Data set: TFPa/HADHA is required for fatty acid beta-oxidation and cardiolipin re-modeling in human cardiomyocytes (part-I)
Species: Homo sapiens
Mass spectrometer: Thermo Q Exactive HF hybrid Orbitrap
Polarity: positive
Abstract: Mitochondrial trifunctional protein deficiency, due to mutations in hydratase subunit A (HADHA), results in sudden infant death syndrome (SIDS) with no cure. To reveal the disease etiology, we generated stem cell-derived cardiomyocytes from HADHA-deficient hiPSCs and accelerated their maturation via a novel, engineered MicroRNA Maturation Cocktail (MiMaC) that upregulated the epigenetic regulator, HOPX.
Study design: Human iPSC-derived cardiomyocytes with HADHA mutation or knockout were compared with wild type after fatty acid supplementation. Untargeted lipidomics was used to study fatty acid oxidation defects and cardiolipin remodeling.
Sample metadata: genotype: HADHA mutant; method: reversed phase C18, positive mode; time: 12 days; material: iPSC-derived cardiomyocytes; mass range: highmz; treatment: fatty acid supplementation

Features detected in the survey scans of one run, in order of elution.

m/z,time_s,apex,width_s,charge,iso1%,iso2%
1368.0593,282,1.8e5,3,-,-,-
1514.5451,282,1.8e5,2,-,-,-
1549.5696,282,1.8e5,2,-,-,-
1536.5601,282,1.8e5,3,1,86,93
1510.5737,282,1.7e5,3,-,-,-
1505.0663,282,1.7e5,3,-,-,-
1461.5635,282,1.6e5,3,-,-,-
1526.5639,282,1.5e5,4,-,-,-
1210.8085,282,1.2e5,5,-,-,-
1489.2073,282,8.5e4,5,-,-,-
1615.0567,282,6.6e5,3,1,86,91
1641.0838,282,4.1e5,3,1,118,-
1423.5540,282,1.7e5,3,-,-,-
1558.5838,282,5.1e4,3,-,-,-
1424.0646,283,7.1e5,3,1,82,35
1476.1028,283,6.0e5,3,1,82,-
1542.0618,283,5.8e5,2,-,-,-
1413.3326,283,3.9e5,3,-,-,-
1587.0409,283,3.5e5,2,-,-,-
1397.8124,283,1.6e5,2,-,-,-
1663.0790,283,1.4e5,4,-,-,-
1428.0422,283,3.7e5,3,1,95,38
1397.3133,283,2.0e5,3,-,-,-
1432.1634,283,1.4e5,3,1,72,-
1453.0923,283,4.8e4,2,-,-,-
1581.0292,284,1.0e5,2,-,-,-
1691.1088,284,2.1e5,5,1,109,-
1635.0858,284,1.5e5,6,-,-,-
1771.0877,284,1.3e5,2,-,-,-
1295.7811,284,1.3e5,2,1,49,-
1553.1218,284,1.0e5,2,-,-,-
1505.1652,284,9.6e4,2,-,-,-
1583.0330,284,9.2e4,3,-,-,-
1794.0805,284,8.6e4,2,-,-,-
1255.7809,284,7.1e4,2,-,-,-
1695.0642,285,6.9e5,2,-,-,-
1559.0489,285,4.0e5,2,1,100,47
1439.8229,285,3.3e5,3,1,77,38
1671.0632,285,2.7e5,2,-,-,-
1205.7482,285,1.7e5,2,1,70,-
1694.0521,285,1.5e5,2,-,-,-
1281.7811,285,1.3e5,2,1,80,54
1631.0606,285,8.0e4,2,-,-,-
1623.0675,285,7.1e5,2,1,97,-
1648.0789,285,5.4e5,3,-,-,-
1722.0880,285,4.0e5,2,-,-,-
1718.0533,285,3.1e5,2,1,81,80
1599.0596,285,2.4e5,2,1,67,-
1647.0637,285,2.0e5,3,-,-,-
1226.8066,285,1.8e5,4,-,-,-
1717.0466,285,1.6e5,2,-,-,-
1638.1217,285,1.6e5,8,1,57,-
1822.1173,285,1.5e5,3,1,154,-
1525.0330,285,1.3e5,3,-,-,-
1684.0784,285,9.4e4,3,-,-,-
1662.0913,285,9.0e4,4,-,-,-
1585.0502,285,8.7e4,4,1,69,-
1604.0752,285,7.6e4,1,-,-,-
1609.1610,285,7.5e4,2,-,-,-
1522.1217,286,5.1e5,3,1,99,-
1745.0780,286,3.8e5,2,-,-,-
1486.0757,286,2.9e5,3,-,-,-
1741.1333,286,2.8e5,4,1,65,40
1768.0627,286,2.5e5,1,1,86,68
1259.8002,286,1.9e5,2,-,-,-
1664.1455,286,1.7e5,2,1,56,-
1478.1094,286,1.6e5,3,-,-,-
1613.0968,286,1.2e5,3,-,-,-
1224.7907,286,1.0e5,2,-,-,-
1261.7991,286,6.5e4,2,-,-,-
1657.0614,286,6.4e4,2,1,94,-
1228.8105,286,5.9e4,3,-,-,-
1568.0763,286,3.7e5,3,-,-,-
1454.0579,287,3.5e5,3,-,-,-
1464.3102,287,3.2e5,2,1,92,-
1420.0388,287,1.9e5,4,1,89,-
1666.1812,287,1.2e5,4,1,88,-
1557.1062,287,1.1e5,4,1,127,-
1474.1021,287,7.3e4,4,-,-,-
1242.7983,287,7.2e4,4,1,111,-
1641.0688,287,4.5e5,2,1,149,-
1719.1427,287,3.1e5,2,1,107,40
1502.1157,287,2.6e5,3,1,98,-
1458.0616,287,2.2e5,2,-,-,-
1745.1583,287,1.6e5,2,-,-,-
1429.0270,287,8.3e4,2,-,-,-
1618.1624,288,8.7e4,3,-,-,-
1767.1470,289,6.2e5,2,1,100,58
1583.1208,289,1.3e5,2,1,120,-
1594.1655,289,6.7e5,2,-,-,-
1615.1483,289,5.5e5,5,-,-,-
1486.1392,289,2.8e5,3,-,-,-
1553.1359,289,2.0e5,2,-,-,-
1535.1176,289,1.5e5,3,-,-,-
1574.1493,290,5.2e5,3,1,96,-
1635.0846,291,7.3e5,4,1,110,58
1614.1411,291,7.3e5,6,-,-,-
1640.1583,291,6.2e5,5,-,-,-
1524.1267,291,5.2e5,3,-,-,-
1511.1472,291,4.7e5,5,-,-,-
1261.8088,291,3.3e5,3,-,-,-
1472.0725,291,1.3e5,5,-,-,-
1550.6099,291,3.8e5,2,1,109,-
1576.6244,291,3.5e5,3,-,-,-
1446.0508,292,6.7e5,3,-,-,-
1526.1164,292,5.2e5,2,-,-,-
1973.8785,292,4.6e5,3,-,-,-
1479.0331,292,2.4e5,3,-,-,-
1560.1474,292,2.3e5,3,-,-,-
1612.1107,292,7.1e5,3,1,43,-
1503.1183,292,6.9e5,1,-,-,-
1590.3802,292,6.6e5,2,-,-,-
1960.8794,292,6.0e5,2,-,-,-
1961.3813,292,4.8e5,5,-,-,-
1553.0650,292,4.7e5,2,-,-,-
1453.0996,292,4.5e5,3,-,-,-
1260.7930,292,1.4e5,4,-,-,-
1542.2384,293,3.4e5,2,-,-,-
1560.0460,293,3.7e5,2,-,-,-
1948.3903,293,3.0e5,4,2,149,-
1949.3916,294,6.0e5,7,-,-,-
1512.0906,294,5.9e5,2,-,-,-
1964.3852,294,5.2e5,5,-,-,-
1678.1044,294,4.6e5,6,-,-,-
1580.0911,294,4.6e5,3,1,61,-
1587.0750,294,4.5e5,3,-,-,-
1472.0894,294,2.3e5,4,-,-,-
1937.3797,295,7.0e5,4,1,79,-
1987.3968,295,5.5e5,4,-,-,-
1943.8952,295,5.1e5,5,1,44,76
1959.9019,295,3.9e5,2,-,-,-
1585.1451,295,3.6e5,5,-,-,-
1957.9220,295,3.5e5,2,-,-,-
1987.8969,296,6.3e5,2,-,-,-
1936.8878,296,6.3e5,4,-,-,-
1974.3965,296,5.9e5,5,2,136,-
1950.3921,296,5.8e5,5,-,-,-
1639.1476,296,5.0e5,2,-,-,-
1947.3915,296,4.1e5,6,-,-,-
1976.8864,296,3.7e5,4,-,-,-
1976.4021,296,6.8e5,4,-,-,-
1552.1256,296,6.5e5,4,2,187,-
1920.9020,296,6.4e5,3,-,-,-
1488.1029,296,5.7e5,4,-,-,-
1939.8900,296,5.7e5,5,-,-,-
1922.9037,296,5.6e5,2,-,-,-
1960.9132,296,5.0e5,3,1,98,-
1931.4068,296,5.0e5,4,-,-,-
1923.8830,296,3.4e5,5,1,126,-
1965.3910,296,2.6e5,4,-,-,-
1917.3787,296,2.4e5,6,2,238,-
1527.6184,297,6.2e5,2,-,-,-
1539.6194,297,4.6e5,2,-,-,-
1930.8837,297,4.5e5,5,1,113,-
1555.6122,297,2.2e5,5,-,-,-
1937.8913,297,5.3e5,4,-,-,-
1543.5907,297,3.1e5,3,-,-,-
1237.7760,298,4.5e5,3,-,-,-
1584.1271,298,3.7e5,11,-,-,-
1964.8825,298,2.8e5,7,-,-,-
1632.1405,298,2.7e5,3,-,-,-
1614.1383,298,3.4e5,6,1,92,-
1941.3843,298,2.8e5,8,-,-,-
1542.3756,299,6.4e5,4,1,95,-
1488.0404,299,3.8e5,3,1,144,-
1929.3656,299,2.9e5,5,-,-,-
1671.1347,299,2.5e5,2,-,-,-
1566.6305,299,2.3e5,3,-,-,-
1913.8765,299,1.1e5,3,2,183,-
1624.1533,299,6.8e5,2,1,38,-
1583.1222,299,4.6e5,2,-,-,-
1430.0231,299,4.4e5,5,-,-,-
1956.3860,299,3.2e5,6,-,-,-
1926.8756,299,2.7e5,9,1,126,-
1943.3653,299,2.7e5,5,-,-,-
1958.3975,299,2.5e5,3,-,-,-
1938.8679,299,2.4e5,4,2,118,-
1925.3732,299,2.4e5,3,-,-,-
1542.4421,299,2.3e5,5,-,-,-
1570.6104,299,2.3e5,6,-,-,-
1918.3669,299,2.2e5,4,-,-,-
1952.8766,299,1.9e5,3,1,128,-
1557.6111,299,1.8e5,3,-,-,-
1489.1670,299,1.2e5,4,-,-,-
1495.0681,300,4.0e5,4,1,92,40
1668.1943,300,3.5e5,5,1,70,-
1467.1084,300,2.9e5,4,-,-,-
1610.1325,300,2.0e5,5,-,-,-
1579.6392,300,2.7e5,3,-,-,-
1431.0224,301,4.3e5,4,1,66,-
1503.1211,301,3.7e5,3,-,-,-
1568.6050,301,2.8e5,3,-,-,-
1585.1104,301,2.7e5,5,-,-,-
1936.3847,301,1.8e5,4,-,-,-
1905.8549,301,1.7e5,3,-,-,-
1582.6031,301,1.3e5,3,-,-,-
1529.1407,301,6.9e5,3,-,-,-
1440.0979,301,3.0e5,3,1,88,48
1943.8698,301,2.1e5,8,-,-,-
1930.3576,301,2.0e5,4,-,-,-
1955.3688,301,1.8e5,3,-,-,-
1645.1978,302,6.3e5,4,-,-,-
1449.0738,302,3.9e5,3,-,-,-
1695.1380,302,2.8e5,3,1,81,110
1651.0847,302,2.1e5,3,-,-,-
1921.3556,302,2.0e5,2,-,-,-
1665.1239,302,7.8e4,3,-,-,-
1647.1366,302,6.1e5,4,1,111,62
1677.0975,302,6.0e5,3,1,88,89
1450.1080,302,3.4e5,4,1,66,-
1654.1001,302,2.8e5,5,-,-,-
1702.1138,302,2.1e5,3,-,-,-
1930.8613,302,1.7e5,5,-,-,-
1611.1400,302,1.6e5,4,1,106,-
1550.5766,302,1.5e5,4,1,88,-
1899.8441,302,5.7e4,4,-,-,-
1933.3723,303,1.9e5,5,-,-,-
1922.8572,303,2.0e5,4,1,131,-
1297.8337,303,1.9e5,4,1,120,-
1923.3573,303,1.7e5,3,2,158,-
1967.8622,303,9.5e4,4,-,-,-
1438.0230,304,2.8e5,3,1,50,-
1926.3536,304,2.6e5,3,2,119,-
1937.3552,304,2.3e5,4,-,-,-
1525.3155,304,2.2e5,4,-,-,-
1439.0182,304,2.1e5,5,-,-,-
1281.8008,304,2.1e5,4,-,-,-
1934.3502,304,1.8e5,4,-,-,-
1560.5882,304,1.5e5,3,-,-,-
1939.3524,304,1.5e5,6,-,-,-
1959.3627,304,1.3e5,4,-,-,-
1912.8439,304,1.2e5,3,1,65,-
1572.5909,304,1.2e5,5,-,-,-
1458.1192,304,3.5e5,4,1,108,-
1936.8523,304,2.1e5,5,-,-,-
1931.3610,305,1.5e5,8,2,156,-
1955.8663,305,1.2e5,8,-,-,-
1476.1181,305,3.9e5,4,-,-,-
1946.8805,305,3.2e5,3,1,71,70
1934.8722,305,2.7e5,5,2,142,-
1924.8695,305,2.3e5,4,2,132,-
1552.5962,305,2.2e5,2,-,-,-
1927.8562,305,2.2e5,5,-,-,-
1944.3696,305,2.1e5,7,2,166,-
1958.8710,305,1.6e5,4,-,-,-
1950.3534,305,1.5e5,4,1,119,-
1920.3655,305,1.4e5,4,-,-,-
1907.8583,305,1.1e5,6,-,-,-
1543.5812,305,5.5e4,5,-,-,-
1494.0840,306,6.3e5,3,1,90,-
1550.3740,306,5.1e5,3,1,101,-
1627.1865,306,4.1e5,4,1,43,-
1637.0989,306,3.5e5,4,1,84,69
1532.3597,306,3.3e5,3,1,98,55
1681.1251,306,2.9e5,8,1,85,-
1463.0934,306,2.7e5,3,-,-,-
1937.8689,306,2.2e5,3,-,-,-
1563.5871,306,2.2e5,5,1,66,-
1948.3657,306,2.1e5,3,-,-,-
1957.3760,306,1.9e5,4,2,124,-
1951.8693,306,1.8e5,2,-,-,-
1912.3535,306,1.7e5,3,-,-,-
1929.8669,306,1.6e5,2,-,-,-
1928.3495,306,1.5e5,5,-,-,-
1962.3727,306,1.5e5,6,-,-,-
1968.8795,306,8.8e4,6,-,-,-
1940.8683,306,5.5e4,4,-,-,-
1496.0452,306,6.7e5,3,1,87,-
1537.0530,306,4.5e5,3,-,-,-
1432.0357,306,3.6e5,3,1,92,-
1960.3658,306,1.9e5,4,-,-,-
1818.2356,306,1.7e5,3,1,95,50
1973.8811,306,1.6e5,6,-,-,-
1963.8570,306,1.6e5,3,-,-,-
1910.8611,306,1.6e5,3,-,-,-
1307.8164,306,1.6e5,4,1,83,-
1953.3638,306,6.5e4,4,2,248,-
1485.1363,307,4.5e5,3,-,-,-
1522.0778,307,2.6e5,7,-,-,-
1976.3279,307,2.4e5,4,-,-,-
1964.3742,307,1.3e5,6,-,-,-
1962.8807,307,1.2e5,5,-,-,-
1481.0624,307,6.5e4,7,-,-,-
1586.0738,307,7.2e5,3,1,103,-
1557.1673,307,3.3e5,4,-,-,-
1627.0741,307,3.2e5,3,-,-,-
1727.1253,307,1.5e5,2,1,92,-
1985.8752,307,1.3e5,5,-,-,-
1636.1258,307,1.3e5,5,-,-,-
1983.8869,307,1.2e5,5,-,-,-
1993.3707,307,1.1e5,5,-,-,-
1971.3787,307,9.0e4,4,-,-,-
1627.1740,308,6.8e5,7,-,-,-
1676.1055,308,6.6e5,4,1,108,75
1703.1299,308,4.0e5,3,1,91,60
1610.1098,308,2.7e5,3,1,102,-
1217.7862,308,2.3e5,4,1,54,-
1891.2640,308,1.7e5,2,1,77,-
1995.3850,308,1.6e5,3,1,72,-
1977.8920,308,1.4e5,5,-,-,-
1665.1182,308,1.3e5,2,-,-,-
1687.1318,308,1.2e5,2,-,-,-
1965.8710,308,9.6e4,4,1,109,-
1702.1121,308,9.0e4,5,-,-,-
1440.0369,308,8.3e4,2,1,98,-
1973.3821,308,7.9e4,3,-,-,-
1490.0513,308,7.2e5,4,1,96,-
1458.0529,308,4.4e5,5,1,79,38
1231.7650,308,2.9e5,4,1,63,-
1648.1499,309,6.8e5,5,1,84,37
1866.2615,309,2.1e5,4,1,144,106
1978.3376,309,1.6e5,3,1,76,-
1674.0759,309,1.0e5,4,1,116,-
1794.2376,309,9.6e4,3,1,133,80
1997.8855,309,9.5e4,4,-,-,-
1988.3772,309,9.3e4,4,1,95,-
1827.2345,309,8.9e4,3,-,-,-
1950.8597,309,7.9e4,5,-,-,-
1480.0497,309,6.5e4,3,-,-,-
1954.3366,309,6.1e4,4,-,-,-
1589.6101,309,5.3e4,4,-,-,-
1612.0901,309,5.2e5,5,1,96,-
1590.1826,309,2.6e5,4,1,52,-
1506.0536,309,2.0e5,3,1,95,-
1951.3053,309,1.5e5,3,1,120,-
1576.6090,309,1.0e5,8,1,73,-
1984.8815,309,1.0e5,3,-,-,-
1988.8830,309,1.0e5,6,1,95,-
1219.7968,309,7.2e4,3,-,-,-
1647.1195,310,2.3e5,5,-,-,-
1980.3646,310,1.4e5,3,-,-,-
1659.1284,310,1.2e5,3,-,-,-
1967.3690,310,9.5e4,4,1,97,-
1612.6090,310,8.9e4,3,1,44,40
1957.8946,310,8.8e4,3,-,-,-
1991.3656,310,8.6e4,5,1,89,-
1980.8730,310,8.2e4,4,1,87,-
1548.0918,310,3.9e5,4,1,97,-
1257.7949,310,2.6e5,6,1,68,46
1611.1804,310,2.3e5,3,-,-,-
1521.1023,310,2.0e5,7,-,-,-
1643.1804,310,1.3e5,3,-,-,-
1972.8759,310,1.2e5,4,-,-,-
1965.3852,310,1.1e5,2,-,-,-
1969.8844,310,1.1e5,4,1,108,-
1983.3602,310,1.1e5,6,-,-,-
1967.8763,310,1.0e5,4,-,-,-
1578.4163,310,1.0e5,4,-,-,-
1978.8777,310,9.8e4,5,2,122,-
1986.8781,310,9.8e4,4,2,126,-
1468.0730,310,9.3e4,5,-,-,-
1936.8758,310,9.2e4,2,-,-,-
1995.8803,310,8.1e4,4,-,-,-
1597.6032,310,7.5e4,3,-,-,-
1580.5947,310,6.4e4,3,1,143,-
1461.1455,311,2.5e5,5,1,74,-
1616.1407,311,1.4e5,4,-,-,-
1279.7856,311,1.4e5,3,1,66,-
1464.1337,311,1.2e5,3,-,-,-
1974.8798,311,1.1e5,5,1,146,-
1960.8721,311,9.3e4,2,-,-,-
1561.6115,311,6.9e4,3,-,-,-
1574.6171,311,9.7e4,3,-,-,-
1283.7958,312,4.0e5,3,1,72,32
1753.1460,312,2.4e5,3,1,89,-
1680.1242,312,1.9e5,3,-,-,-
1635.1691,312,1.7e5,3,1,81,-
1751.1265,312,1.3e5,2,-,-,-
1632.1060,313,5.5e5,4,-,-,-
1727.1197,313,4.5e5,2,1,114,-
1663.1149,313,3.1e5,3,1,108,85
1460.1454,313,2.7e5,3,-,-,-
1652.1976,313,2.1e5,3,-,-,-
1689.1313,313,1.7e5,2,1,97,70
1243.8027,313,4.5e5,3,1,66,20
1709.1935,313,3.6e5,2,1,120,-
1506.1421,313,3.1e5,2,1,55,-
1830.1812,313,2.9e5,2,1,113,60
1795.1803,313,2.7e5,3,-,-,-
1821.1957,313,2.6e5,2,1,101,-
1800.1304,313,2.5e5,2,1,105,72
1668.1764,313,2.5e5,2,-,-,-
1612.1965,313,2.4e5,3,-,-,-
1826.1477,313,2.4e5,2,1,92,47
1797.1856,313,2.1e5,2,-,-,-
1661.1606,313,1.6e5,3,-,-,-
1695.1302,313,1.5e5,2,-,-,-
1643.1638,314,6.6e5,3,-,-,-
1725.1933,314,5.1e5,3,1,89,-
1615.2123,314,2.1e5,3,1,54,105
1722.1494,314,2.1e5,3,-,-,-
1447.1286,314,2.0e5,3,1,74,-
1696.2279,314,1.7e5,3,1,129,-
1480.1221,314,1.4e5,3,-,-,-
1680.2313,314,1.1e5,3,-,-,-
1631.2172,315,6.7e5,4,1,55,-
1477.1011,315,6.3e5,2,-,-,-
1584.1415,315,5.3e5,3,-,-,-
1635.0763,315,2.9e5,2,1,122,-
1442.0955,315,6.0e5,3,1,86,42
